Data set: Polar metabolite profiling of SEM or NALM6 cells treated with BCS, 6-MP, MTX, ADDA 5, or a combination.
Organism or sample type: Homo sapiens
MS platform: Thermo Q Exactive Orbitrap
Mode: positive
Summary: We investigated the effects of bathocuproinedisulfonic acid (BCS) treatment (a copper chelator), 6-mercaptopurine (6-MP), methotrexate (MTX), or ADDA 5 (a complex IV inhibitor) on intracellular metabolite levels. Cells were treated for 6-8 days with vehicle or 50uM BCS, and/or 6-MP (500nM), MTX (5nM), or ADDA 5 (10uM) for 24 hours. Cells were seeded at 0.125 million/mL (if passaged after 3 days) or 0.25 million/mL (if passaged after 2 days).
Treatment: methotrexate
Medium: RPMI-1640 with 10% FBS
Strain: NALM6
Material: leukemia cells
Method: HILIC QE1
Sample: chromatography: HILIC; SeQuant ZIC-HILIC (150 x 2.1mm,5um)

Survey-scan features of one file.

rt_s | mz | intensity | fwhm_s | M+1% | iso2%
466 | 391.097 | 3.5e5 | 11 | - | -
466 | 328.109 | 3.1e5 | 21 | - | -
466 | 506.256 | 2.9e5 | 21 | - | -
466 | 272.076 | 2.3e5 | 15 | - | -
466 | 370.167 | 2.2e5 | 19 | - | -
466 | 428.384 | 1.6e5 | 18 | - | -
466 | 410.373 | 1.6e5 | 18 | - | -
466 | 548.228 | 1.6e5 | 10 | - | -
466 | 522.251 | 1.6e5 | 26 | - | -
466 | 581.992 | 1.6e5 | 24 | - | -
466 | 459.073 | 1.5e5 | 13 | - | -
466 | 415.097 | 1.5e5 | 10 | - | -
466 | 236.123 | 1.5e5 | 6 | - | -
466 | 345.091 | 1.5e5 | 13 | - | -
466 | 452.245 | 1.3e5 | 21 | - | -
466 | 746.603 | 1.1e5 | 11 | - | -
466 | 199.071 | 9.1e4 | 15 | - | -
466 | 169.097 | 8.9e4 | 11 | - | -
466 | 139.086 | 8.8e4 | 19 | - | -
471 | 419.081 | 4.4e5 | 16 | - | -
471 | 386.162 | 2.2e5 | 16 | - | -
471 | 276.090 | 2.0e5 | 21 | - | -
471 | 411.048 | 1.8e5 | 15 | - | -
471 | 379.086 | 1.7e5 | 31 | - | -
471 | 128.070 | 1.1e5 | 6 | - | -
471 | 151.086 | 1.1e5 | 24 | - | -
471 | 412.098 | 1.0e5 | 8 | - | -
471 | 172.133 | 9.7e4 | 16 | - | -
471 | 338.156 | 9.7e4 | 16 | - | -
471 | 176.055 | 7.3e4 | 8 | - | -
473 | 706.009 | 6.9e5 | 18 | 30 | 16
473 | 686.097 | 3.6e5 | 10 | - | -
473 | 444.378 | 3.5e5 | 21 | - | -
473 | 438.220 | 2.8e5 | 19 | 31 | -
473 | 582.988 | 2.6e5 | 10 | - | -
473 | 73.789 | 2.2e5 | 15 | - | -
473 | 337.134 | 2.1e5 | 13 | - | -
473 | 184.180 | 1.8e5 | 15 | - | -
473 | 251.185 | 1.7e5 | 19 | - | -
473 | 542.067 | 1.6e5 | 16 | - | -
473 | 428.036 | 1.5e5 | 6 | - | -
473 | 204.050 | 1.5e5 | 11 | - | -
473 | 119.045 | 1.4e5 | 8 | - | -
473 | 239.148 | 1.3e5 | 26 | - | -
473 | 135.055 | 1.1e5 | 21 | - | -
473 | 170.081 | 8.4e4 | 18 | - | -
473 | 198.149 | 7.9e4 | 15 | - | -
473 | 85.076 | 6.6e4 | 10 | - | -
474 | 254.120 | 9.3e4 | 15 | - | -
476 | 205.129 | 1.4e5 | 8 | - | -
476 | 191.040 | 1.2e5 | 10 | - | -
476 | 153.029 | 9.4e4 | 15 | - | -
477 | 130.044 | 5.2e5 | 6 | - | -
477 | 130.054 | 4.8e5 | 11 | - | -
477 | 73.790 | 3.6e5 | 13 | - | -
477 | 461.357 | 2.7e5 | 19 | - | -
477 | 789.129 | 2.3e5 | 11 | - | -
477 | 151.047 | 2.0e5 | 13 | - | -
477 | 354.227 | 1.3e5 | 21 | - | -
477 | 164.066 | 1.3e5 | 15 | - | -
477 | 165.029 | 9.1e4 | 16 | - | -
479 | 169.985 | 2.0e5 | 13 | - | -
481 | 133.060 | 3.7e5 | 5 | - | -
484 | 124.083 | 8.2e5 | 11 | - | -
484 | 398.033 | 1.9e5 | 8 | - | -
484 | 230.113 | 1.7e5 | 13 | - | -
486 | 144.982 | 9.1e5 | 18 | - | -
486 | 110.027 | 6.1e5 | 24 | - | -
486 | 243.097 | 5.8e5 | 11 | - | -
486 | 148.003 | 5.7e5 | 16 | - | -
486 | 251.036 | 5.6e5 | 13 | - | -
486 | 131.047 | 4.8e5 | 13 | - | -
486 | 167.048 | 4.8e5 | 16 | - | -
486 | 375.040 | 2.5e5 | 16 | - | -
486 | 108.011 | 2.1e5 | 15 | - | -
486 | 143.056 | 2.1e5 | 15 | - | -
486 | 222.060 | 1.8e5 | 26 | - | -
486 | 143.048 | 1.8e5 | 13 | - | -
486 | 233.084 | 1.7e5 | 21 | - | -
486 | 212.055 | 1.6e5 | 21 | - | -
486 | 296.051 | 1.5e5 | 18 | - | -
486 | 127.021 | 1.5e5 | 10 | - | -
486 | 344.097 | 1.4e5 | 34 | - | -
486 | 221.003 | 1.2e5 | 26 | - | -
486 | 523.047 | 1.1e5 | 10 | - | -
486 | 170.117 | 8.6e4 | 8 | - | -
487 | 201.050 | 7.2e5 | 13 | - | -
487 | 219.061 | 6.1e5 | 16 | - | -
487 | 334.089 | 4.6e5 | 18 | - | -
487 | 183.040 | 3.6e5 | 21 | - | -
487 | 147.125 | 3.4e5 | 16 | - | -
487 | 463.118 | 3.0e5 | 16 | - | -
487 | 473.119 | 2.5e5 | 10 | - | -
487 | 352.086 | 2.5e5 | 21 | - | -
487 | 430.064 | 2.3e5 | 11 | - | -
487 | 437.092 | 2.2e5 | 16 | - | -
487 | 312.092 | 2.0e5 | 13 | - | -
487 | 147.065 | 2.0e5 | 16 | - | -
487 | 113.023 | 2.0e5 | 35 | - | -
487 | 130.058 | 2.0e5 | 11 | - | -
487 | 294.115 | 1.8e5 | 35 | - | -
487 | 188.055 | 1.7e5 | 21 | - | -
487 | 351.103 | 1.6e5 | 16 | - | -
487 | 393.081 | 1.6e5 | 19 | - | -
487 | 292.113 | 1.6e5 | 19 | - | -
487 | 377.028 | 1.3e5 | 16 | - | -
487 | 426.123 | 1.3e5 | 13 | - | -
487 | 423.123 | 1.2e5 | 16 | - | -
487 | 199.144 | 1.2e5 | 21 | - | -
487 | 171.040 | 1.2e5 | 27 | - | -
489 | 123.079 | 5.4e5 | 14 | - | -
489 | 124.123 | 4.3e5 | 11 | - | -
489 | 95.012 | 4.2e5 | 18 | - | -
489 | 147.123 | 4.1e5 | 16 | - | -
489 | 234.060 | 3.8e5 | 19 | - | -
489 | 147.085 | 3.8e5 | 10 | - | -
489 | 370.097 | 3.3e5 | 18 | - | -
489 | 178.042 | 3.2e5 | 16 | - | -
489 | 353.071 | 2.7e5 | 16 | - | -
489 | 476.069 | 2.6e5 | 11 | - | -
489 | 139.073 | 2.1e5 | 21 | - | -
489 | 132.102 | 1.9e5 | 34 | - | -
489 | 190.049 | 1.7e5 | 39 | - | -
489 | 147.091 | 1.6e5 | 32 | - | -
489 | 274.055 | 1.4e5 | 18 | - | -
489 | 283.078 | 1.4e5 | 16 | - | -
489 | 121.069 | 1.0e5 | 13 | - | -
490 | 378.083 | 8.9e5 | 16 | - | -
490 | 194.065 | 7.6e5 | 16 | - | -
490 | 277.102 | 6.8e5 | 13 | - | -
490 | 210.060 | 6.1e5 | 16 | - | -
490 | 130.055 | 6.0e5 | 11 | - | -
490 | 381.113 | 5.6e5 | 16 | - | -
490 | 230.065 | 5.5e5 | 19 | - | -
490 | 165.087 | 5.2e5 | 18 | - | -
490 | 147.084 | 4.5e5 | 8 | - | -
490 | 306.081 | 4.3e5 | 14 | - | -
490 | 190.070 | 4.2e5 | 14 | - | -
490 | 344.072 | 3.8e5 | 14 | - | -
490 | 626.978 | 3.4e5 | 14 | - | -
490 | 224.076 | 3.2e5 | 29 | - | -
490 | 337.030 | 2.9e5 | 14 | - | -
490 | 399.012 | 2.8e5 | 10 | - | -
490 | 230.027 | 2.7e5 | 13 | - | -
490 | 365.105 | 2.7e5 | 16 | - | -
490 | 106.086 | 2.4e5 | 37 | - | -
490 | 130.089 | 2.4e5 | 13 | - | -
490 | 237.005 | 2.3e5 | 14 | - | -
490 | 301.113 | 2.2e5 | 6 | - | -
490 | 374.040 | 2.1e5 | 13 | - | -
490 | 287.087 | 2.0e5 | 19 | - | -
490 | 232.100 | 1.9e5 | 15 | - | -
490 | 350.071 | 1.9e5 | 13 | - | -
490 | 208.045 | 1.8e5 | 13 | - | -
490 | 124.039 | 1.8e5 | 11 | - | -
490 | 145.060 | 1.8e5 | 23 | - | -
490 | 168.076 | 1.8e5 | 14 | - | -
490 | 486.071 | 1.7e5 | 13 | - | -
490 | 416.066 | 1.7e5 | 19 | - | -
490 | 261.071 | 1.6e5 | 16 | - | -
490 | 362.107 | 1.6e5 | 29 | - | -
490 | 456.058 | 1.6e5 | 13 | - | -
490 | 310.076 | 1.6e5 | 18 | - | -
490 | 246.060 | 1.6e5 | 45 | - | -
490 | 163.071 | 1.6e5 | 19 | - | -
490 | 348.092 | 1.5e5 | 27 | - | -
490 | 200.183 | 1.5e5 | 74 | - | -
490 | 173.092 | 1.5e5 | 13 | - | -
490 | 80.049 | 1.5e5 | 10 | - | -
490 | 359.108 | 1.5e5 | 8 | - | -
490 | 366.102 | 1.4e5 | 31 | - | -
490 | 507.125 | 1.4e5 | 10 | - | -
490 | 317.097 | 1.4e5 | 18 | - | -
490 | 424.108 | 1.3e5 | 11 | - | -
490 | 111.007 | 1.3e5 | 14 | - | -
490 | 346.113 | 1.2e5 | 14 | - | -
490 | 335.107 | 1.2e5 | 21 | - | -
490 | 244.081 | 1.2e5 | 18 | - | -
490 | 233.065 | 1.1e5 | 11 | - | -
492 | 360.060 | 5.9e5 | 16 | - | -
492 | 146.980 | 4.1e5 | 18 | - | -
492 | 265.102 | 3.2e5 | 16 | - | -
492 | 258.060 | 2.3e5 | 19 | - | -
492 | 517.128 | 1.9e5 | 10 | - | -
492 | 391.018 | 1.5e5 | 16 | - | -
494 | 351.043 | 7.7e5 | 11 | - | -
494 | 276.071 | 6.9e5 | 18 | - | -
494 | 129.018 | 4.3e5 | 14 | - | -
494 | 382.042 | 4.3e5 | 11 | - | -
494 | 363.114 | 4.1e5 | 13 | - | -
494 | 146.044 | 4.0e5 | 18 | - | -
494 | 232.042 | 4.0e5 | 13 | - | -
494 | 267.060 | 3.2e5 | 11 | - | -
494 | 199.021 | 3.1e5 | 11 | - | -
494 | 236.076 | 2.9e5 | 16 | - | -
494 | 311.050 | 2.9e5 | 11 | - | -
494 | 316.064 | 2.7e5 | 14 | - | -
494 | 272.087 | 2.5e5 | 13 | - | -
494 | 308.097 | 2.5e5 | 18 | - | -
494 | 177.065 | 2.4e5 | 32 | - | -
